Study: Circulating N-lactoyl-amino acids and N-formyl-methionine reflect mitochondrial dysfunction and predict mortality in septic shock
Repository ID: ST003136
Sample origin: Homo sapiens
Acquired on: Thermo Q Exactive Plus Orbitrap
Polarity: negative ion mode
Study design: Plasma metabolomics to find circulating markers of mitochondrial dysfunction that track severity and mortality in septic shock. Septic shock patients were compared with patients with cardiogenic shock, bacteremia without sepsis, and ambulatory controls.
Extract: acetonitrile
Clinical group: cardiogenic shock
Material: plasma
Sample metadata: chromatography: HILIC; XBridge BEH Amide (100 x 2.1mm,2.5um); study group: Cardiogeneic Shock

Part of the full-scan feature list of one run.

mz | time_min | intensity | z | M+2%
213.017 | 3.84 | 5.4e5 | - | -
265.057 | 3.84 | 5.0e5 | - | -
84.951 | 3.84 | 4.9e5 | - | -
152.884 | 3.84 | 4.5e5 | - | -
132.900 | 3.84 | 4.3e5 | - | -
193.035 | 3.84 | 3.6e5 | - | -
220.971 | 3.84 | 3.4e5 | - | -
266.804 | 3.84 | 2.6e5 | - | -
222.968 | 3.84 | 1.7e5 | - | -
201.008 | 3.84 | 1.6e5 | - | -
227.104 | 3.84 | 1.6e5 | - | -
253.093 | 3.84 | 1.5e5 | - | -
154.881 | 3.84 | 1.5e5 | - | -
354.047 | 3.84 | 1.5e5 | - | -
296.644 | 3.84 | 1.4e5 | - | -
219.037 | 3.84 | 1.3e5 | - | -
296.063 | 3.84 | 1.3e5 | - | -
212.840 | 3.84 | 1.3e5 | - | -
355.104 | 3.84 | 1.2e5 | - | -
179.056 | 3.84 | 1.1e5 | - | -
286.772 | 3.84 | 9.0e4 | - | -
327.072 | 3.84 | 8.0e4 | - | -
221.067 | 3.84 | 7.6e4 | - | -
511.291 | 3.86 | 6.9e5 | 1 | -
261.008 | 3.86 | 5.9e5 | - | -
166.833 | 3.86 | 5.9e5 | - | -
345.165 | 3.86 | 5.1e5 | 2 | -
132.868 | 3.86 | 5.0e5 | - | -
267.074 | 3.86 | 4.2e5 | - | -
150.887 | 3.86 | 4.1e5 | - | -
584.344 | 3.86 | 3.6e5 | - | -
167.035 | 3.86 | 3.0e5 | - | -
131.071 | 3.86 | 3.0e5 | - | -
303.050 | 3.86 | 2.6e5 | - | -
147.047 | 3.86 | 2.6e5 | - | -
267.124 | 3.86 | 2.4e5 | - | -
153.869 | 3.86 | 2.4e5 | - | -
525.059 | 3.86 | 2.2e5 | - | -
169.834 | 3.86 | 2.0e5 | - | -
250.098 | 3.86 | 1.9e5 | - | -
232.029 | 3.86 | 1.7e5 | - | -
272.795 | 3.86 | 9.2e4 | - | -
527.055 | 3.86 | 9.2e4 | - | -
142.910 | 3.86 | 8.0e4 | - | -
299.621 | 3.86 | 6.5e4 | - | -
257.044 | 3.86 | 6.2e4 | - | -
627.375 | 3.88 | 7.1e5 | 1 | -
305.044 | 3.88 | 6.6e5 | - | -
157.027 | 3.88 | 5.9e5 | - | -
263.095 | 3.88 | 5.1e5 | - | -
210.843 | 3.88 | 2.7e5 | - | -
307.041 | 3.88 | 2.6e5 | - | -
159.025 | 3.88 | 2.3e5 | - | -
162.023 | 3.88 | 1.8e5 | - | -
225.114 | 3.88 | 1.4e5 | - | -
283.637 | 3.88 | 1.3e5 | - | -
471.260 | 3.88 | 1.3e5 | - | -
344.055 | 3.88 | 1.3e5 | - | -
262.098 | 3.88 | 1.1e5 | - | -
297.091 | 3.88 | 9.2e4 | - | -
227.002 | 3.88 | 6.1e4 | - | -
135.984 | 3.88 | 6.1e4 | - | -
399.166 | 3.90 | 9.1e5 | 1 | -
525.271 | 3.90 | 5.7e5 | 1 | -
241.145 | 3.90 | 4.8e5 | - | -
494.313 | 3.90 | 2.2e5 | - | -
295.121 | 3.90 | 2.0e5 | - | -
225.005 | 3.90 | 1.7e5 | - | -
467.229 | 3.90 | 1.4e5 | - | -
251.129 | 3.90 | 1.2e5 | - | -
173.004 | 3.90 | 1.2e5 | - | -
326.760 | 3.90 | 1.1e5 | - | -
213.052 | 3.90 | 1.1e5 | - | -
583.313 | 3.90 | 1.0e5 | - | -
611.344 | 3.90 | 9.6e4 | - | -
130.957 | 3.90 | 7.5e4 | - | -
403.067 | 3.90 | 7.4e4 | - | -
198.036 | 3.90 | 7.3e4 | - | -
282.778 | 3.90 | 6.9e4 | - | -
625.359 | 3.90 | 6.2e4 | - | -
135.971 | 3.90 | 6.0e4 | - | -
134.047 | 3.90 | 5.8e4 | - | -
138.020 | 3.90 | 5.1e4 | - | -
231.064 | 3.92 | 8.7e5 | 1 | 32
87.045 | 3.92 | 7.4e5 | - | -
225.063 | 3.92 | 7.3e5 | 1 | -
268.801 | 3.92 | 3.7e5 | - | -
262.987 | 3.92 | 2.7e5 | - | -
270.798 | 3.92 | 2.3e5 | - | -
233.103 | 3.92 | 2.2e5 | - | -
321.064 | 3.92 | 1.3e5 | - | -
235.073 | 3.92 | 1.2e5 | - | -
220.065 | 3.92 | 1.2e5 | - | -
284.775 | 3.92 | 1.2e5 | - | -
354.120 | 3.92 | 7.4e4 | - | -
166.051 | 3.92 | 6.8e4 | - | -
205.062 | 3.92 | 5.9e4 | - | -
325.081 | 3.95 | 5.5e5 | 1 | 26
229.145 | 3.95 | 4.0e5 | - | -
195.088 | 3.95 | 2.4e5 | - | -
